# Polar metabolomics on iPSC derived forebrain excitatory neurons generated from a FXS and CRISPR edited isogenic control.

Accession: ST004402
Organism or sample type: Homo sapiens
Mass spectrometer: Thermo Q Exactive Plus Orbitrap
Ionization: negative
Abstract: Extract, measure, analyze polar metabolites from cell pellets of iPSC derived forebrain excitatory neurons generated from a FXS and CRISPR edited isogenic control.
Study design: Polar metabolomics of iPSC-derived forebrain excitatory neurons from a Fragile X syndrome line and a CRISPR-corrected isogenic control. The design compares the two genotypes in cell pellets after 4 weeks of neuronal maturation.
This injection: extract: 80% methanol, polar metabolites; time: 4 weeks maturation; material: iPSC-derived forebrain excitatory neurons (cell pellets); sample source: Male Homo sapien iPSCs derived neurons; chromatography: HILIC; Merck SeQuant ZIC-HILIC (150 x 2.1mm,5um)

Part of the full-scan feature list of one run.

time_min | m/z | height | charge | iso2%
10.55 | 135.067 | 7.2e4 | - | -
10.55 | 229.084 | 7.1e4 | - | -
10.55 | 162.078 | 7.1e4 | - | -
10.55 | 170.046 | 7.1e4 | - | -
10.55 | 172.051 | 6.9e4 | - | -
10.55 | 149.035 | 6.2e4 | - | -
10.55 | 144.019 | 6.1e4 | - | -
10.55 | 188.093 | 6.0e4 | - | -
10.55 | 253.084 | 6.0e4 | - | -
10.55 | 115.029 | 5.9e4 | - | -
10.55 | 140.045 | 5.9e4 | - | -
10.55 | 117.045 | 5.8e4 | - | -
10.55 | 176.057 | 5.8e4 | - | -
10.55 | 223.073 | 5.7e4 | - | -
10.55 | 267.100 | 5.7e4 | - | -
10.55 | 197.082 | 5.4e4 | - | -
10.55 | 217.073 | 5.2e4 | - | -
10.55 | 176.082 | 4.9e4 | - | -
10.55 | 135.019 | 4.9e4 | - | -
10.55 | 246.100 | 4.8e4 | - | -
10.55 | 137.046 | 4.7e4 | - | -
10.55 | 155.045 | 4.6e4 | - | -
10.55 | 104.024 | 4.6e4 | - | -
10.55 | 264.100 | 4.5e4 | - | -
10.55 | 96.972 | 4.4e4 | - | -
10.55 | 456.847 | 4.4e4 | - | -
10.55 | 108.032 | 4.3e4 | - | -
10.55 | 227.105 | 4.3e4 | - | -
10.55 | 222.078 | 4.3e4 | - | -
10.55 | 126.030 | 4.2e4 | - | -
10.55 | 271.095 | 4.0e4 | - | -
10.55 | 178.073 | 4.0e4 | - | -
10.55 | 454.839 | 3.9e4 | - | -
10.55 | 180.077 | 3.9e4 | - | -
10.55 | 238.084 | 3.8e4 | - | -
10.55 | 249.089 | 3.8e4 | - | -
10.55 | 226.109 | 3.7e4 | - | -
10.55 | 450.829 | 3.7e4 | - | -
10.55 | 259.095 | 3.5e4 | - | -
10.55 | 226.084 | 3.4e4 | - | -
10.55 | 115.014 | 3.4e4 | - | -
10.55 | 220.084 | 3.3e4 | - | -
10.55 | 280.096 | 3.3e4 | - | -
10.55 | 231.088 | 3.3e4 | - | -
10.55 | 123.030 | 3.3e4 | - | -
10.55 | 256.084 | 3.3e4 | - | -
10.55 | 231.100 | 3.2e4 | - | -
10.55 | 238.109 | 3.2e4 | - | -
10.57 | 90.970 | 2.2e5 | - | -
10.57 | 149.008 | 8.4e4 | - | -
10.57 | 116.034 | 5.3e4 | - | -
10.57 | 209.030 | 4.7e4 | - | -
10.57 | 149.054 | 4.1e4 | - | -
10.57 | 219.562 | 4.1e4 | - | -
10.57 | 115.050 | 3.3e4 | - | -
10.57 | 94.040 | 3.3e4 | - | -
10.58 | 440.133 | 6.8e4 | 1 | -
10.60 | 271.057 | 1.3e5 | 1 | -
10.60 | 259.013 | 5.2e4 | - | -
10.62 | 199.969 | 8.9e4 | - | -
10.62 | 314.880 | 8.1e4 | - | -
10.62 | 196.950 | 3.5e4 | - | -
10.62 | 132.029 | 3.4e4 | - | -
10.65 | 74.992 | 8.8e4 | - | -
10.65 | 96.965 | 4.1e4 | - | -
10.69 | 147.030 | 8.5e4 | - | -
10.69 | 135.030 | 6.3e4 | - | -
10.69 | 151.062 | 6.1e4 | - | -
10.69 | 118.003 | 6.0e4 | - | -
10.69 | 150.970 | 5.6e4 | - | -
10.69 | 170.046 | 5.3e4 | - | -
10.69 | 356.862 | 5.2e4 | - | -
10.69 | 218.068 | 4.8e4 | - | -
10.69 | 167.057 | 4.1e4 | - | -
10.69 | 220.084 | 4.0e4 | - | -
10.69 | 188.093 | 3.8e4 | - | -
10.69 | 212.057 | 3.3e4 | - | -
10.69 | 147.055 | 3.1e4 | - | -
10.72 | 336.887 | 1.3e5 | - | -
10.72 | 338.067 | 5.1e4 | - | -
10.72 | 434.852 | 5.0e4 | - | -
10.72 | 216.916 | 4.0e4 | - | -
10.77 | 352.968 | 6.5e4 | - | -
10.77 | 238.910 | 5.7e4 | - | -
10.77 | 117.074 | 4.1e4 | - | -
10.77 | 220.899 | 4.1e4 | - | -
10.77 | 103.002 | 3.6e4 | - | -
10.77 | 238.898 | 3.5e4 | - | -
10.77 | 196.950 | 3.3e4 | - | -
10.77 | 72.008 | 3.2e4 | - | -
10.77 | 96.971 | 3.1e4 | - | -
10.77 | 322.078 | 2.3e5 | 1 | 3
10.79 | 174.946 | 2.3e5 | - | -
10.79 | 234.913 | 4.2e4 | - | -
10.82 | 198.917 | 1.3e5 | - | -
10.82 | 332.969 | 9.3e4 | 1 | -
10.82 | 158.943 | 5.0e4 | - | -
10.82 | 192.919 | 3.5e4 | - | -
10.84 | 166.974 | 2.0e5 | - | -
10.84 | 252.924 | 4.6e4 | - | -
10.84 | 236.980 | 3.2e4 | - | -
10.87 | 120.019 | 1.0e5 | - | -
10.87 | 164.046 | 9.8e4 | - | -
10.87 | 160.062 | 9.7e4 | - | -
10.87 | 117.020 | 9.2e4 | - | -
10.87 | 134.071 | 8.3e4 | - | -
10.87 | 155.035 | 7.9e4 | - | -
10.87 | 135.066 | 6.9e4 | - | -
10.87 | 104.024 | 5.7e4 | - | -
10.87 | 170.046 | 5.2e4 | - | -
10.87 | 217.073 | 5.2e4 | - | -
10.87 | 143.035 | 5.2e4 | - | -
10.87 | 115.029 | 5.1e4 | - | -
10.87 | 177.041 | 4.8e4 | - | -
10.87 | 182.046 | 4.7e4 | - | -
10.87 | 185.046 | 4.7e4 | - | -
10.87 | 203.057 | 4.7e4 | - | -
10.87 | 84.019 | 4.6e4 | - | -
10.87 | 186.964 | 4.4e4 | - | -
10.87 | 117.045 | 4.2e4 | - | -
10.87 | 118.003 | 4.1e4 | - | -
10.87 | 176.057 | 4.0e4 | - | -
10.87 | 246.062 | 3.7e4 | - | -
10.87 | 197.083 | 3.7e4 | - | -
10.87 | 165.040 | 3.6e4 | - | -
10.87 | 232.893 | 3.5e4 | - | -
10.87 | 119.035 | 3.4e4 | - | -
10.87 | 123.038 | 3.4e4 | - | -
10.87 | 207.088 | 3.2e4 | - | -
10.91 | 98.955 | 1.5e5 | - | -
10.91 | 228.921 | 6.8e4 | - | -
10.91 | 200.986 | 5.8e4 | - | -
10.92 | 668.065 | 3.6e4 | - | -
10.94 | 305.069 | 1.7e5 | - | -
10.96 | 264.943 | 5.4e4 | - | -
10.96 | 633.128 | 4.9e4 | 1 | -
10.96 | 229.046 | 3.5e4 | - | -
10.99 | 138.030 | 8.9e4 | - | -
10.99 | 667.065 | 7.3e4 | - | -
10.99 | 247.057 | 6.7e4 | 1 | -
10.99 | 261.073 | 6.4e4 | - | -
10.99 | 98.035 | 5.0e4 | - | -
10.99 | 137.046 | 4.6e4 | - | -
10.99 | 188.093 | 4.3e4 | - | -
10.99 | 669.061 | 4.2e4 | - | -
10.99 | 215.093 | 3.7e4 | - | -
10.99 | 218.068 | 3.4e4 | - | -
10.99 | 305.571 | 3.3e4 | - | -
11.01 | 79.956 | 1.1e5 | - | -
11.01 | 103.039 | 3.1e4 | - | -
11.04 | 352.959 | 1.1e5 | 1 | -
11.04 | 236.893 | 6.0e4 | - | -
11.04 | 151.039 | 3.9e4 | - | -
11.06 | 117.019 | 8.4e4 | - | -
11.06 | 132.019 | 6.4e4 | - | -
11.06 | 175.936 | 3.8e4 | - | -
11.06 | 147.055 | 3.5e4 | - | -
11.08 | 176.916 | 5.4e4 | - | -
11.08 | 336.859 | 3.9e4 | - | -
11.08 | 272.915 | 3.5e4 | - | -
11.08 | 117.055 | 3.2e4 | - | -
11.09 | 336.868 | 7.0e4 | - | -
11.11 | 79.956 | 1.4e5 | - | -
11.11 | 118.941 | 1.4e5 | - | -
11.11 | 97.958 | 1.3e5 | - | -
11.11 | 254.904 | 1.3e5 | - | -
11.11 | 98.963 | 1.3e5 | - | -
11.11 | 96.962 | 1.1e5 | - | -
11.11 | 196.931 | 6.6e4 | - | -
11.11 | 195.926 | 5.7e4 | - | -
11.13 | 117.019 | 9.9e4 | - | -
11.13 | 218.905 | 5.1e4 | - | -
11.13 | 176.082 | 4.5e4 | - | -
11.13 | 196.885 | 3.9e4 | - | -
11.13 | 172.070 | 3.5e4 | - | -
11.16 | 336.878 | 6.4e4 | - | -
11.16 | 314.896 | 5.4e4 | - | -
11.16 | 84.019 | 4.1e4 | - | -
11.16 | 94.040 | 4.1e4 | - | -
11.16 | 100.003 | 3.4e4 | - | -
11.18 | 252.915 | 6.5e4 | - | -
11.21 | 189.040 | 4.6e4 | - | -
11.21 | 165.040 | 4.1e4 | - | -
11.21 | 227.104 | 3.3e4 | - | -
11.21 | 180.077 | 3.3e4 | - | -
11.21 | 115.029 | 3.2e4 | - | -
11.23 | 173.008 | 1.5e5 | - | -
11.23 | 129.018 | 1.2e5 | - | -
11.23 | 111.008 | 1.1e5 | - | -
11.23 | 214.968 | 4.1e4 | - | -
11.23 | 91.039 | 3.3e4 | - | -
11.28 | 90.970 | 2.3e5 | - | -
11.28 | 74.992 | 8.9e4 | - | -
11.28 | 412.883 | 3.5e4 | - | -
11.30 | 254.913 | 1.5e5 | - | -
11.30 | 434.865 | 5.0e4 | - | -
11.30 | 334.880 | 4.5e4 | - | -
11.30 | 292.924 | 4.5e4 | - | -
11.33 | 175.024 | 2.3e5 | - | -
11.33 | 157.013 | 8.4e4 | - | -
11.33 | 297.153 | 3.8e4 | - | -
11.33 | 218.068 | 3.2e4 | - | -
11.35 | 314.906 | 1.3e5 | - | -
11.35 | 236.902 | 9.3e4 | - | -
11.35 | 220.899 | 5.3e4 | - | -
11.35 | 412.870 | 3.5e4 | - | -
11.36 | 314.880 | 3.2e4 | - | -
11.40 | 456.847 | 3.5e4 | - | -
11.43 | 354.062 | 7.3e4 | - | -
11.45 | 339.200 | 5.9e4 | - | -
11.48 | 116.906 | 1.8e5 | - | -
11.48 | 74.992 | 1.0e5 | - | -
11.48 | 147.030 | 7.2e4 | - | -
11.48 | 126.030 | 4.0e4 | - | -
11.48 | 232.893 | 3.9e4 | - | -
11.48 | 172.070 | 3.3e4 | - | -
11.48 | 336.888 | 9.8e4 | - | -
11.48 | 241.084 | 5.9e4 | - | -
11.50 | 158.046 | 1.4e5 | - | -
11.50 | 94.003 | 1.3e5 | - | -
11.50 | 117.020 | 1.1e5 | - | -
11.50 | 174.078 | 9.5e4 | - | -
11.50 | 199.073 | 9.3e4 | - | -
11.50 | 134.071 | 8.7e4 | - | -
11.50 | 237.089 | 8.6e4 | - | -
11.50 | 199.062 | 8.3e4 | - | -
11.50 | 155.035 | 7.6e4 | - | -
11.50 | 148.062 | 7.3e4 | - | -
11.50 | 176.057 | 6.0e4 | - | -
11.50 | 143.035 | 6.0e4 | - | -
11.50 | 218.068 | 5.7e4 | - | -
11.50 | 180.077 | 5.7e4 | - | -
11.50 | 98.035 | 5.7e4 | - | -
11.50 | 115.029 | 5.6e4 | - | -
11.50 | 118.003 | 5.6e4 | - | -
11.50 | 188.093 | 5.6e4 | - | -
11.50 | 104.024 | 5.5e4 | - | -
11.50 | 147.055 | 5.4e4 | - | -
11.50 | 232.084 | 5.1e4 | - | -
11.50 | 115.014 | 5.1e4 | - | -
11.50 | 223.073 | 4.9e4 | - | -
11.50 | 220.084 | 4.9e4 | - | -
11.50 | 185.046 | 4.7e4 | - | -
11.50 | 244.084 | 4.7e4 | - | -
11.50 | 117.045 | 4.4e4 | - | -
11.50 | 149.054 | 4.0e4 | - | -
11.50 | 257.116 | 3.7e4 | - | -
11.50 | 100.003 | 3.5e4 | - | -
11.50 | 201.089 | 3.4e4 | - | -
11.50 | 108.032 | 3.3e4 | - | -
11.52 | 139.006 | 5.5e4 | - | -
11.52 | 178.883 | 4.3e4 | - | -
11.55 | 234.913 | 8.3e4 | - | -
11.55 | 226.073 | 6.5e4 | - | -
11.55 | 197.083 | 4.4e4 | - | -
11.57 | 238.898 | 4.3e4 | - | -
11.57 | 216.915 | 3.9e4 | - | -
11.57 | 173.008 | 3.5e4 | - | -
11.57 | 103.002 | 3.5e4 | - | -
11.62 | 154.965 | 2.2e5 | - | -
11.62 | 330.871 | 3.3e4 | - | -
11.64 | 228.089 | 1.0e5 | - | -
11.64 | 225.089 | 1.0e5 | - | -
11.64 | 243.100 | 7.3e4 | - | -
11.64 | 137.046 | 5.8e4 | - | -
11.64 | 182.046 | 5.7e4 | - | -
11.64 | 269.116 | 3.9e4 | - | -
11.64 | 158.054 | 3.9e4 | - | -
11.64 | 112.050 | 3.8e4 | - | -
11.64 | 186.067 | 3.7e4 | - | -
11.64 | 136.014 | 3.7e4 | - | -
11.64 | 215.068 | 3.6e4 | - | -
11.64 | 246.100 | 3.5e4 | - | -
11.64 | 230.068 | 3.5e4 | - | -
11.64 | 119.035 | 3.4e4 | - | -
11.64 | 123.038 | 3.4e4 | - | -
11.64 | 229.072 | 3.3e4 | - | -
11.64 | 168.041 | 3.3e4 | - | -
11.64 | 251.105 | 3.2e4 | - | -
11.64 | 282.111 | 3.1e4 | - | -
11.64 | 187.098 | 3.1e4 | - | -
11.67 | 75.007 | 1.7e5 | - | -
11.67 | 117.018 | 1.0e5 | - | -
11.69 | 141.029 | 3.3e4 | - | -
11.74 | 252.924 | 8.1e4 | - | -
11.77 | 219.088 | 3.7e4 | - | -
11.79 | 278.891 | 4.0e4 | - | -
11.81 | 238.910 | 7.4e4 | - | -
11.81 | 308.058 | 5.3e4 | - | -
11.81 | 312.891 | 3.9e4 | - | -
11.81 | 192.066 | 3.6e4 | - | -
11.86 | 147.030 | 6.1e4 | - | -
11.86 | 134.071 | 5.9e4 | - | -
11.86 | 132.039 | 4.5e4 | - | -
11.86 | 189.041 | 4.2e4 | - | -
11.86 | 215.068 | 3.8e4 | - | -
11.86 | 115.029 | 3.7e4 | - | -
11.86 | 227.068 | 3.1e4 | - | -
11.89 | 140.071 | 3.8e4 | - | -
11.89 | 94.040 | 3.2e4 | - | -
11.94 | 129.018 | 3.3e4 | - | -
12.04 | 579.028 | 1.2e5 | 1 | 5
12.08 | 386.034 | 9.3e4 | 1 | 8
12.08 | 219.088 | 4.8e4 | - | -
12.08 | 267.100 | 4.8e4 | - | -
12.08 | 180.077 | 4.0e4 | - | -
12.08 | 218.104 | 3.5e4 | - | -
12.08 | 249.089 | 3.2e4 | - | -
12.08 | 230.104 | 6.6e4 | - | -
12.08 | 226.109 | 3.2e4 | - | -
12.10 | 117.019 | 1.1e5 | - | -
12.10 | 74.992 | 9.7e4 | - | -
12.10 | 162.078 | 8.7e4 | - | -
12.10 | 229.084 | 7.4e4 | - | -
12.10 | 143.035 | 6.6e4 | - | -
12.10 | 170.046 | 6.0e4 | - | -
12.10 | 223.073 | 5.9e4 | - | -
12.10 | 222.078 | 4.5e4 | - | -
12.10 | 197.083 | 4.4e4 | - | -
12.10 | 252.100 | 4.2e4 | - | -
12.10 | 201.089 | 4.1e4 | - | -
12.10 | 119.043 | 4.0e4 | - | -
12.10 | 132.039 | 3.9e4 | - | -
12.10 | 144.019 | 3.9e4 | - | -
12.10 | 187.073 | 3.8e4 | - | -
12.10 | 149.054 | 3.8e4 | - | -
12.10 | 172.070 | 3.7e4 | - | -
12.10 | 227.105 | 3.6e4 | - | -
12.10 | 186.066 | 3.5e4 | - | -
12.10 | 126.030 | 3.4e4 | - | -
12.10 | 187.097 | 3.4e4 | - | -
12.10 | 215.068 | 3.3e4 | - | -
12.10 | 141.030 | 3.2e4 | - | -
12.10 | 119.035 | 3.2e4 | - | -
12.10 | 197.057 | 3.2e4 | - | -
12.10 | 217.084 | 3.1e4 | - | -
12.10 | 264.100 | 3.1e4 | - | -
12.13 | 72.008 | 3.4e4 | - | -
12.18 | 82.945 | 1.8e5 | - | -
12.18 | 260.892 | 7.0e4 | - | -
12.20 | 178.883 | 3.8e4 | - | -
12.20 | 158.126 | 3.5e4 | - | -
12.23 | 117.019 | 8.2e4 | - | -
12.23 | 254.875 | 5.5e4 | - | -
12.23 | 197.083 | 3.3e4 | - | -
12.23 | 192.077 | 3.3e4 | - | -
12.25 | 220.084 | 3.4e4 | - | -
12.30 | 74.992 | 1.1e5 | - | -
12.32 | 117.055 | 3.4e4 | - | -
12.35 | 216.915 | 3.2e4 | - | -
12.35 | 144.066 | 3.1e4 | - | -
12.37 | 294.868 | 3.2e4 | - | -
12.39 | 134.071 | 1.1e5 | - | -
12.39 | 135.067 | 8.8e4 | - | -
12.39 | 104.024 | 7.5e4 | - | -
12.39 | 98.035 | 7.0e4 | - | -
12.39 | 182.046 | 6.0e4 | - | -
12.39 | 158.054 | 5.7e4 | - | -
12.39 | 219.088 | 5.3e4 | - | -
12.39 | 112.050 | 4.6e4 | - | -
12.39 | 141.029 | 3.9e4 | - | -
12.39 | 153.030 | 3.9e4 | - | -
12.39 | 155.045 | 3.8e4 | - | -
12.39 | 220.084 | 3.7e4 | - | -
12.39 | 119.035 | 3.7e4 | - | -
12.39 | 164.065 | 3.7e4 | - | -
12.39 | 72.992 | 3.5e4 | - | -
12.39 | 72.008 | 3.4e4 | - | -
12.39 | 123.038 | 3.3e4 | - | -
12.39 | 115.050 | 3.3e4 | - | -
12.39 | 197.057 | 3.3e4 | - | -
12.39 | 71.012 | 3.2e4 | - | -
12.39 | 216.934 | 3.2e4 | - | -
12.40 | 231.088 | 3.5e4 | - | -
12.42 | 117.019 | 1.5e5 | - | -
12.42 | 74.992 | 1.0e5 | - | -
12.42 | 211.073 | 9.1e4 | - | -
12.42 | 199.073 | 7.9e4 | - | -
12.42 | 100.003 | 5.3e4 | - | -
12.42 | 94.040 | 4.5e4 | - | -
12.42 | 207.088 | 4.2e4 | - | -
12.42 | 215.068 | 4.0e4 | - | -
12.42 | 141.066 | 3.9e4 | - | -
12.42 | 136.039 | 3.6e4 | - | -
12.42 | 126.019 | 3.4e4 | - | -
12.52 | 170.942 | 1.1e5 | - | -
12.52 | 117.020 | 1.1e5 | - | -
12.52 | 119.043 | 4.3e4 | - | -
12.52 | 135.038 | 3.5e4 | - | -
12.52 | 188.082 | 3.4e4 | - | -
12.61 | 91.039 | 4.0e4 | - | -
12.64 | 167.107 | 3.9e4 | - | -
12.64 | 151.039 | 3.2e4 | - | -
12.66 | 97.003 | 3.6e4 | - | -
12.66 | 201.089 | 3.5e4 | - | -
12.66 | 119.035 | 3.3e4 | - | -
12.69 | 187.073 | 4.2e4 | - | -
12.69 | 441.944 | 3.4e4 | 1 | -
12.69 | 107.933 | 3.4e4 | - | -
12.69 | 114.935 | 3.4e4 | - | -
